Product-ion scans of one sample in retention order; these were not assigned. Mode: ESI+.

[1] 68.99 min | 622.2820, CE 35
<mz_values>475.318 493.205 604.169</mz_values>
<intensity_values>100 3 2</intensity_values>

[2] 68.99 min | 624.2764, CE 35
<mz_values>477.323 478.321 479.271 496.142 497.224</mz_values>
<intensity_values>28 100 40 4 2</intensity_values>

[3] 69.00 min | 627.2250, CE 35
<mz_values>477.292 478.296 479.303 480.409 496.175 497.407 608.417 609.346</mz_values>
<intensity_values>22 49 100 24 3 4 3 4</intensity_values>

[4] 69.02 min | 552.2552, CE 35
<mz_values>180.962 279.199 280.196 405.303 406.492 407.292 424.252 425.190 479.292 536.364</mz_values>
<intensity_values>9 8 9 8 23 100 8 49 15 17</intensity_values>

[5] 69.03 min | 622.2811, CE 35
<mz_values>475.275 493.145 604.405</mz_values>
<intensity_values>100 4 2</intensity_values>

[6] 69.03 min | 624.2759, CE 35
<mz_values>477.349 478.319 479.317 496.353 497.282 608.490</mz_values>
<intensity_values>31 86 100 4 4 3</intensity_values>

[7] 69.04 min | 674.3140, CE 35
<mz_values>495.238 513.245 514.400 624.374 642.292 643.288</mz_values>
<intensity_values>2 15 8 4 100 45</intensity_values>

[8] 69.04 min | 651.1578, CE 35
<mz_values>271.064 403.376 433.215 475.172 519.169 565.183 632.552</mz_values>
<intensity_values>100 3 7 4 65 6 2</intensity_values>

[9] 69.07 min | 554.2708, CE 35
<mz_values>181.014 279.166 310.108 405.293 407.259 424.688 425.317 479.233 536.382 537.369</mz_values>
<intensity_values>8 4 4 3 100 8 39 13 9 3</intensity_values>

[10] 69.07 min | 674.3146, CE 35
<mz_values>495.212 513.216 624.291 642.172</mz_values>
<intensity_values>3 18 4 100</intensity_values>

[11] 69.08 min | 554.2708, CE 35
<mz_values>181.103 279.221 310.224 407.279 408.297 425.191 426.183 479.313 536.296 537.387</mz_values>
<intensity_values>8 3 4 100 8 59 3 13 2 3</intensity_values>

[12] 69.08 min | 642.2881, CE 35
<mz_values>410.293 495.262 496.222 513.348 567.430 624.201</mz_values>
<intensity_values>3 56 2 100 22 2</intensity_values>

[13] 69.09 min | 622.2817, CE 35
<mz_values>475.303 493.137</mz_values>
<intensity_values>100 3</intensity_values>

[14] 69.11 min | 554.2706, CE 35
<mz_values>181.005 279.156 310.128 405.272 407.308 425.130 479.247 536.393</mz_values>
<intensity_values>9 4 5 2 100 52 16 7</intensity_values>

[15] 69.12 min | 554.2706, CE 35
<mz_values>181.028 279.241 310.259 407.328 408.444 425.168 479.274</mz_values>
<intensity_values>8 3 5 100 3 57 13</intensity_values>

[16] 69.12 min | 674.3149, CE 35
<mz_values>310.223 495.228 513.289 624.267 642.207</mz_values>
<intensity_values>3 4 20 4 100</intensity_values>

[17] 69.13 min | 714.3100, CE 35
<mz_values>238.102 256.004 274.120 405.228 423.130 629.751 630.418 660.425 678.256 696.153</mz_values>
<intensity_values>8 6 27 66 24 5 24 14 13 100</intensity_values>

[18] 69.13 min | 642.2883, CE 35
<mz_values>333.256 410.291 495.246 513.262 567.322</mz_values>
<intensity_values>2 3 62 100 22</intensity_values>

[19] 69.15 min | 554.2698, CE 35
<mz_values>181.006 279.249 310.169 407.327 408.348 425.178 426.236 479.281</mz_values>
<intensity_values>8 3 5 100 7 60 3 14</intensity_values>

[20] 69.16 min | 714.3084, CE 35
<mz_values>238.050 274.113 405.224 423.266 629.682 630.453 660.316 678.334 695.667 696.268</mz_values>
<intensity_values>9 31 78 23 6 32 18 15 25 100</intensity_values>

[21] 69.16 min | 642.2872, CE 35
<mz_values>333.161 410.302 463.215 495.271 496.147 513.235 567.327 624.312</mz_values>
<intensity_values>3 2 2 60 2 100 23 2</intensity_values>

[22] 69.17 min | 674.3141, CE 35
<mz_values>310.233 495.275 513.319 567.481 599.515 624.439 641.474 642.285</mz_values>
<intensity_values>3 6 26 2 3 6 10 100</intensity_values>

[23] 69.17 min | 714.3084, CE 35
<mz_values>238.117 274.024 405.277 406.306 423.201 630.295 660.340 678.177 696.193 697.312</mz_values>
<intensity_values>9 25 58 6 22 23 10 12 100 14</intensity_values>

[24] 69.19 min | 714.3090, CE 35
<mz_values>238.062 256.059 274.101 405.219 423.198 630.299 659.762 660.421 678.320 696.158</mz_values>
<intensity_values>9 5 27 58 18 31 2 11 13 100</intensity_values>

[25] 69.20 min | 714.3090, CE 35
<mz_values>238.062 256.123 274.107 405.294 423.212 630.305 660.307 678.185 696.167 697.337</mz_values>
<intensity_values>7 4 25 59 23 26 11 12 100 8</intensity_values>

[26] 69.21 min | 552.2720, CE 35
<mz_values>179.019 274.159 279.218 308.166 310.142 405.235 423.152 477.341 534.367</mz_values>
<intensity_values>4 4 10 2 2 100 33 14 3</intensity_values>

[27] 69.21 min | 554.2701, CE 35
<mz_values>181.043 310.127 311.170 407.337 408.309 409.393 425.388 426.178 427.163 480.350</mz_values>
<intensity_values>9 4 4 26 100 17 27 58 8 14</intensity_values>

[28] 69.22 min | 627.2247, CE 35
<mz_values>279.116 405.398 443.291 477.425 478.555 479.337 480.409 497.266 551.301 609.482</mz_values>
<intensity_values>9 15 11 27 62 100 18 13 9 17</intensity_values>

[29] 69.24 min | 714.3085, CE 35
<mz_values>238.050 256.165 274.060 405.259 423.149 630.305 660.299 678.213 696.184 697.307</mz_values>
<intensity_values>9 5 27 61 24 25 11 12 100 6</intensity_values>

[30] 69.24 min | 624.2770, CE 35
<mz_values>477.306 495.183 606.471</mz_values>
<intensity_values>100 3 2</intensity_values>

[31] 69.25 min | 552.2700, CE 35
<mz_values>179.003 274.082 277.138 279.214 310.149 404.167 405.255 423.103 477.254 534.462</mz_values>
<intensity_values>5 4 2 10 2 2 100 32 13 2</intensity_values>

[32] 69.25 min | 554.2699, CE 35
<mz_values>181.062 310.123 407.330 408.299 409.306 425.356 426.186 427.211 480.355 481.404</mz_values>
<intensity_values>8 5 30 100 17 25 56 8 16 4</intensity_values>

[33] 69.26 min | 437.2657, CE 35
<mz_values>283.126 401.344 419.261 420.186</mz_values>
<intensity_values>2 4 100 3</intensity_values>

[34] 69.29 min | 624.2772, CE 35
<mz_values>477.288 495.274 606.320</mz_values>
<intensity_values>100 4 3</intensity_values>

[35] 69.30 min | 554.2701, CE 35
<mz_values>180.974 182.059 407.345 408.330 409.247 425.175 426.132 427.262 480.282 481.276</mz_values>
<intensity_values>10 4 29 100 22 18 58 13 14 5</intensity_values>

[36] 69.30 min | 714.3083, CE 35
<mz_values>274.036 275.079 405.296 406.217 423.123 424.198 631.235 679.294 697.274 698.368</mz_values>
<intensity_values>20 13 25 47 14 17 20 15 100 48</intensity_values>

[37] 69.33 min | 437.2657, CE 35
<mz_values>283.188 401.320 419.251 420.251</mz_values>
<intensity_values>2 5 100 2</intensity_values>

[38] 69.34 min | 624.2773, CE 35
<mz_values>476.781 477.448 495.280 606.370</mz_values>
<intensity_values>11 100 4 4</intensity_values>

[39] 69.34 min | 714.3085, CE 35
<mz_values>274.022 405.269 406.289 423.341 424.175 631.238 661.369 679.297 697.217 698.352</mz_values>
<intensity_values>20 22 36 12 11 19 10 11 100 40</intensity_values>

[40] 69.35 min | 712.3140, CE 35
<mz_values>238.157 256.024 274.071 402.214 403.307 421.038 628.374 658.408 675.983 694.275</mz_values>
<intensity_values>9 3 25 8 56 20 40 9 12 100</intensity_values>

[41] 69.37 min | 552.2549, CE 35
<mz_values>274.077 279.200 310.152 372.389 405.235 423.104 477.264 520.227 534.358</mz_values>
<intensity_values>4 9 3 3 100 20 11 2 4</intensity_values>

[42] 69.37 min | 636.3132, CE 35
<mz_values>211.060 240.025 297.165 315.228 361.237 387.262 404.199 490.279 507.231 561.393</mz_values>
<intensity_values>7 6 9 18 70 14 19 14 100 16</intensity_values>

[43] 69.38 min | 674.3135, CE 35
<mz_values>310.176 495.248 496.238 513.303 514.278 545.282 599.357 624.350 642.270 643.357</mz_values>
<intensity_values>7 8 6 32 15 4 3 3 100 53</intensity_values>

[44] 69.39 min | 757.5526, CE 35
<mz_values>421.295 491.180 501.292 510.554 598.753 609.510 694.314 711.742 739.145 740.400</mz_values>
<intensity_values>29 20 24 26 22 20 23 44 100 41</intensity_values>

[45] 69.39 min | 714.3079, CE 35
<mz_values>274.056 405.315 406.309 407.363 423.147 424.165 631.296 679.193 697.276 698.330</mz_values>
<intensity_values>24 27 39 11 10 13 21 10 100 27</intensity_values>

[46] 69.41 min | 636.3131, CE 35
<mz_values>211.086 297.206 315.128 326.331 361.228 387.342 404.351 490.413 507.220 561.284</mz_values>
<intensity_values>9 8 21 6 67 14 18 13 100 14</intensity_values>

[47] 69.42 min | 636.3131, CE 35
<mz_values>211.126 315.178 361.206 362.189 387.206 404.227 490.242 507.270 508.262 561.344</mz_values>
<intensity_values>10 22 65 25 10 16 10 100 47 11</intensity_values>

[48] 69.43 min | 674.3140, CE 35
<mz_values>310.078 495.214 496.286 513.266 514.270 545.146 624.280 642.290 643.308</mz_values>
<intensity_values>6 7 4 29 9 4 4 100 29</intensity_values>

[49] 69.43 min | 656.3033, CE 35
<mz_values>216.139 405.252 423.101</mz_values>
<intensity_values>3 100 3</intensity_values>

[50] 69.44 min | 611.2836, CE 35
<mz_values>393.227 399.272 417.281 441.310 464.286 543.342 548.307 557.358 575.358 593.303</mz_values>
<intensity_values>9 12 5 4 5 4 5 8 39 100</intensity_values>

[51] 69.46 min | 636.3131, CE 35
<mz_values>211.019 297.163 315.127 360.702 361.335 387.286 404.190 490.407 507.215 561.468</mz_values>
<intensity_values>9 9 23 9 66 15 20 12 100 14</intensity_values>

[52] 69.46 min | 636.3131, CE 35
<mz_values>211.063 240.067 297.169 315.131 361.208 387.308 404.226 490.415 507.264 561.322</mz_values>
<intensity_values>7 4 5 18 60 10 19 11 100 11</intensity_values>

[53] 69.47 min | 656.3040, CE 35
<mz_values>234.142 405.250 423.232</mz_values>
<intensity_values>2 100 3</intensity_values>

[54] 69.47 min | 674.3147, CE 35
<mz_values>310.171 333.250 495.237 513.245 514.340 545.158 599.366 624.304 642.227 643.348</mz_values>
<intensity_values>5 2 8 26 2 4 3 4 100 9</intensity_values>

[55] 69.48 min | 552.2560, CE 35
<mz_values>181.022 310.117 405.263 406.289 407.310 424.333 425.220 479.253 535.454 536.341</mz_values>
<intensity_values>9 6 24 50 100 11 46 16 5 7</intensity_values>

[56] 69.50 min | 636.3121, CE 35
<mz_values>211.050 240.192 297.150 315.157 361.242 387.268 404.230 490.348 507.232 561.351</mz_values>
<intensity_values>7 4 5 18 62 11 19 11 100 12</intensity_values>

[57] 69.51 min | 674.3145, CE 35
<mz_values>310.120 495.223 513.258 545.290 567.410 599.466 624.301 642.258</mz_values>
<intensity_values>5 8 28 3 3 3 4 100</intensity_values>

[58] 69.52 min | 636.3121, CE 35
<mz_values>316.089 361.158 362.222 363.148 405.292 406.212 507.327 508.297 509.265 563.377</mz_values>
<intensity_values>15 34 45 38 12 13 18 45 100 17</intensity_values>

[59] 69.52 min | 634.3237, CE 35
<mz_values>297.169 313.180 358.386 359.215 384.306 402.161 487.229 488.354 505.213 559.399</mz_values>
<intensity_values>47 21 28 74 58 31 85 15 100 25</intensity_values>

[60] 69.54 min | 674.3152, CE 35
<mz_values>310.141 315.138 495.259 513.273 545.252 567.357 599.549 624.373 642.218</mz_values>
<intensity_values>6 2 8 29 4 3 2 4 100</intensity_values>

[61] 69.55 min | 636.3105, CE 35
<mz_values>315.107 316.163 361.230 362.191 363.279 405.241 507.244 508.323 509.268 562.481</mz_values>
<intensity_values>13 14 38 53 23 20 30 100 61 12</intensity_values>

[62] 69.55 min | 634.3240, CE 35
<mz_values>297.144 313.198 359.328 384.266 385.299 402.296 487.215 488.393 505.329 559.297</mz_values>
<intensity_values>43 20 59 47 12 29 75 13 100 24</intensity_values>

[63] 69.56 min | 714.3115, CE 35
<mz_values>238.083 256.182 274.148 405.327 423.240 630.302 660.207 678.309 696.160</mz_values>
<intensity_values>7 3 22 49 19 28 6 10 100</intensity_values>

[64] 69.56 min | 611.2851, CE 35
<mz_values>393.177 399.308 417.282 464.261 548.310 557.327 561.377 575.310 592.509 593.322</mz_values>
<intensity_values>10 14 7 8 6 7 8 41 17 100</intensity_values>

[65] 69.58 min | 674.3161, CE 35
<mz_values>310.169 333.340 495.198 513.274 545.194 567.442 599.387 624.292 642.233</mz_values>
<intensity_values>6 2 8 29 4 3 3 5 100</intensity_values>

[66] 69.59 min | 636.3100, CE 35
<mz_values>315.242 361.147 362.218 363.270 406.239 492.432 507.261 508.311 509.285 563.396</mz_values>
<intensity_values>12 25 39 40 15 11 15 33 100 15</intensity_values>

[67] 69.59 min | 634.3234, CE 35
<mz_values>297.089 313.192 358.261 359.308 384.304 385.260 402.171 487.257 505.213 559.432</mz_values>
<intensity_values>40 20 18 71 56 16 32 74 100 23</intensity_values>

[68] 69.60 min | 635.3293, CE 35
<mz_values>297.145 313.149 359.249 360.319 385.336 402.243 487.259 488.324 505.298 506.250</mz_values>
<intensity_values>50 28 61 59 61 24 48 100 89 97</intensity_values>

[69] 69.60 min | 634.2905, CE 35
<mz_values>297.175 313.184 358.244 359.314 384.297 402.200 487.169 488.278 505.236 559.469</mz_values>
<intensity_values>45 24 19 67 57 34 93 17 100 20</intensity_values>

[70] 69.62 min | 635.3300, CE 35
<mz_values>297.105 359.243 360.326 384.214 385.331 402.302 487.227 488.341 505.221 506.242</mz_values>
<intensity_values>49 72 51 33 62 20 51 89 100 100</intensity_values>

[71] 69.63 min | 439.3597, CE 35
<mz_values>147.128 191.157 201.194 203.209 217.200 249.112 374.747 393.478 421.492 430.301</mz_values>
<intensity_values>6 100 9 41 14 21 7 27 16 6</intensity_values>

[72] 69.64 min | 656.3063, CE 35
<mz_values>216.151 234.145 405.262 406.359 423.197</mz_values>
<intensity_values>3 3 100 36 4</intensity_values>

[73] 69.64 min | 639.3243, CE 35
<mz_values>316.134 317.156 361.072 362.157 363.193 405.280 507.271 508.401 509.304 510.307</mz_values>
<intensity_values>13 13 28 45 44 14 15 50 100 48</intensity_values>

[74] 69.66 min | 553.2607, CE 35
<mz_values>405.279 406.250 423.112 477.246</mz_values>
<intensity_values>100 7 13 8</intensity_values>

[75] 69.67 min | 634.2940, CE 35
<mz_values>297.131 313.121 358.245 359.277 384.298 385.229 402.328 487.182 505.229 559.406</mz_values>
<intensity_values>43 21 23 68 57 16 27 82 100 23</intensity_values>

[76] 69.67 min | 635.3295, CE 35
<mz_values>297.106 359.222 360.209 384.255 385.263 402.252 487.229 488.248 505.253 506.291</mz_values>
<intensity_values>41 71 37 33 36 27 67 67 100 83</intensity_values>

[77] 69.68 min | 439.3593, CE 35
<mz_values>189.137 191.220 201.249 203.210 217.176 247.137 249.207 365.728 421.326 422.383</mz_values>
<intensity_values>8 100 6 47 16 7 9 16 13 6</intensity_values>

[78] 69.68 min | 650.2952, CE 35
<mz_values>299.200 311.177 313.207 400.361 428.164 461.440 503.313 521.350 575.345 632.296</mz_values>
<intensity_values>3 3 4 3 3 4 100 7 11 6</intensity_values>

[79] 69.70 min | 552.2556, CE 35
<mz_values>405.283 406.250 423.121 477.259</mz_values>
<intensity_values>100 5 13 7</intensity_values>

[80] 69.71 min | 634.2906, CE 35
<mz_values>297.161 313.093 358.226 359.228 384.286 385.290 402.212 487.226 505.280 559.390</mz_values>
<intensity_values>45 17 22 67 64 15 30 100 93 22</intensity_values>

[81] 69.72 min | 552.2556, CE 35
<mz_values>405.335 406.289 407.275 423.245 424.169 425.161 478.303 479.271</mz_values>
<intensity_values>34 100 19 5 13 2 8 2</intensity_values>

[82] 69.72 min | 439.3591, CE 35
<mz_values>189.102 191.115 203.127 217.266 249.149 365.723 374.734 393.477 395.128 421.389</mz_values>
<intensity_values>9 100 37 20 16 7 16 20 7 24</intensity_values>

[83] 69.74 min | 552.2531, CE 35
<mz_values>405.262 423.103 477.374</mz_values>
<intensity_values>100 10 7</intensity_values>

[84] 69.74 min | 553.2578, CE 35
<mz_values>405.290 406.254 423.124 477.265</mz_values>
<intensity_values>100 3 13 7</intensity_values>

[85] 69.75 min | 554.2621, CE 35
<mz_values>181.036 405.290 406.296 407.271 423.159 424.146 425.128 478.247 479.265 536.268</mz_values>
<intensity_values>2 40 66 100 4 8 15 4 13 5</intensity_values>

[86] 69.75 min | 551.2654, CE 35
<mz_values>403.388 404.383 523.417</mz_values>
<intensity_values>100 29 22</intensity_values>

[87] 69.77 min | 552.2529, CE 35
<mz_values>405.252 423.128 477.280</mz_values>
<intensity_values>100 10 8</intensity_values>

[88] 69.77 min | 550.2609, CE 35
<mz_values>403.285 421.198 475.263</mz_values>
<intensity_values>100 11 8</intensity_values>

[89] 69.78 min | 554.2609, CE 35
<mz_values>181.058 405.315 406.279 407.261 423.217 424.254 425.183 478.331 479.340 536.321</mz_values>
<intensity_values>2 44 83 100 4 12 10 6 11 3</intensity_values>

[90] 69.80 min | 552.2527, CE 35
<mz_values>405.257 423.050 477.229</mz_values>
<intensity_values>100 10 8</intensity_values>

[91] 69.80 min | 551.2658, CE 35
<mz_values>403.321 421.359</mz_values>
<intensity_values>100 12</intensity_values>

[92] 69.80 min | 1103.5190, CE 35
<mz_values>372.114 532.263 726.315 793.336 907.162 918.729 953.126 974.066 1084.367</mz_values>
<intensity_values>27 22 30 40 22 44 93 100 30</intensity_values>

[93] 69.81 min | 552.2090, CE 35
<mz_values>405.261 423.272 477.383</mz_values>
<intensity_values>100 8 8</intensity_values>

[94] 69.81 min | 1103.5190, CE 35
<mz_values>405.422 515.779 527.542 552.209 831.632 860.695 941.854 1085.767 1086.432</mz_values>
<intensity_values>20 7 7 100 8 7 22 8 22</intensity_values>

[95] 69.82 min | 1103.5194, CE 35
<mz_values>530.052 551.457 721.492 794.594 798.976 909.395</mz_values>
<intensity_values>74 40 45 50 54 100</intensity_values>

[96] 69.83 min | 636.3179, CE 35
<mz_values>211.155 240.153 297.168 315.120 361.310 387.346 404.242 490.367 507.194 561.350</mz_values>
<intensity_values>9 6 10 23 71 14 20 13 100 14</intensity_values>

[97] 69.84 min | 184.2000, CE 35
<mz_values>138.990 140.041 141.740 142.935 162.956 163.682 169.237 181.396</mz_values>
<intensity_values>46 41 46 60 60 100 41 69</intensity_values>

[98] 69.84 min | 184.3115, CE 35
<mz_values>138.152 139.807 142.887 147.997 155.779 166.140 169.111 169.994</mz_values>
<intensity_values>19 20 40 47 17 24 100 21</intensity_values>

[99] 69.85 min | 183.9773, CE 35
<mz_values>143.071 165.036 165.999 169.115 175.163</mz_values>
<intensity_values>100 10 12 14 11</intensity_values>

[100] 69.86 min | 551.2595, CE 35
<mz_values>179.011 281.257 403.344 532.062</mz_values>
<intensity_values>7 4 100 9</intensity_values>

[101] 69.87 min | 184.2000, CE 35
<mz_values>147.977 153.944 166.074 168.971</mz_values>
<intensity_values>26 15 100 25</intensity_values>

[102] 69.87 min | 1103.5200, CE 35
<mz_values>372.398 779.157</mz_values>
<intensity_values>100 72</intensity_values>

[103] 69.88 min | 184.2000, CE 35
<mz_values>139.943 142.967 166.177 168.924</mz_values>
<intensity_values>62 45 100 66</intensity_values>

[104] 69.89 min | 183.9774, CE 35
<mz_values>70.846 129.989 137.897 142.928 156.020 166.013 168.854</mz_values>
<intensity_values>61 55 55 67 100 61 50</intensity_values>

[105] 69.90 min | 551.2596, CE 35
<mz_values>403.311 404.378 421.199</mz_values>
<intensity_values>100 8 43</intensity_values>

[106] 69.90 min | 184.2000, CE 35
<mz_values>127.887 137.913 142.784 147.831 156.241 166.101 169.196</mz_values>
<intensity_values>20 16 18 66 20 100 56</intensity_values>

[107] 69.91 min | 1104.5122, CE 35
<mz_values>405.309 552.235 553.141 732.538 795.515 943.768 974.710 975.618 1028.414 1060.696</mz_values>
<intensity_values>23 100 4 6 6 5 6 11 5 5</intensity_values>

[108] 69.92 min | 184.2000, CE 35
<mz_values>139.870 141.866 143.097 155.826</mz_values>
<intensity_values>35 100 31 69</intensity_values>

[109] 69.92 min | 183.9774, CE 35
<mz_values>78.912 139.970 142.929 156.000</mz_values>
<intensity_values>53 53 41 100</intensity_values>

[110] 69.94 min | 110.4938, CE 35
<mz_values>89.418 98.287</mz_values>
<intensity_values>100 22</intensity_values>

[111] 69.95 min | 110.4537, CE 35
<mz_values>89.419 98.299</mz_values>
<intensity_values>100 22</intensity_values>

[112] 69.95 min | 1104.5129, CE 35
<mz_values>354.431 552.278 628.403 642.590 861.887 932.334 975.797 1029.210 1067.273</mz_values>
<intensity_values>3 100 3 2 4 2 7 3 3</intensity_values>

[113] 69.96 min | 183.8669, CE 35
<mz_values>162.910 165.086</mz_values>
<intensity_values>78 100</intensity_values>

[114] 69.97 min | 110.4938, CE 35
<mz_values>89.396 98.351</mz_values>
<intensity_values>100 33</intensity_values>

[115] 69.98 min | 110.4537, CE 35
<mz_values>89.400 98.288</mz_values>
<intensity_values>100 20</intensity_values>

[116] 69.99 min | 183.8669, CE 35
<mz_values>111.038 128.572 138.830 140.078 163.348</mz_values>
<intensity_values>55 46 59 100 98</intensity_values>

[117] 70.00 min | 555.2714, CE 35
<mz_values>405.301 406.274 407.268 408.283 423.140 424.152 425.174 478.346 479.282 480.392</mz_values>
<intensity_values>24 48 100 28 3 6 15 2 8 3</intensity_values>

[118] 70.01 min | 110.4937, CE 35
<mz_values>89.405 98.260</mz_values>
<intensity_values>100 30</intensity_values>

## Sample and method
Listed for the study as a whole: Petroselinum crispum, blank sample
Instrument: LTQ-FT (Thermo Fisher Scientific)
This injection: tissue: root; organism: Petroselinum crispum; cultivar: Paramount; treatment: cultivation shelf grown, 34S labeled
Study: LC-MS analysis of parsley
Repository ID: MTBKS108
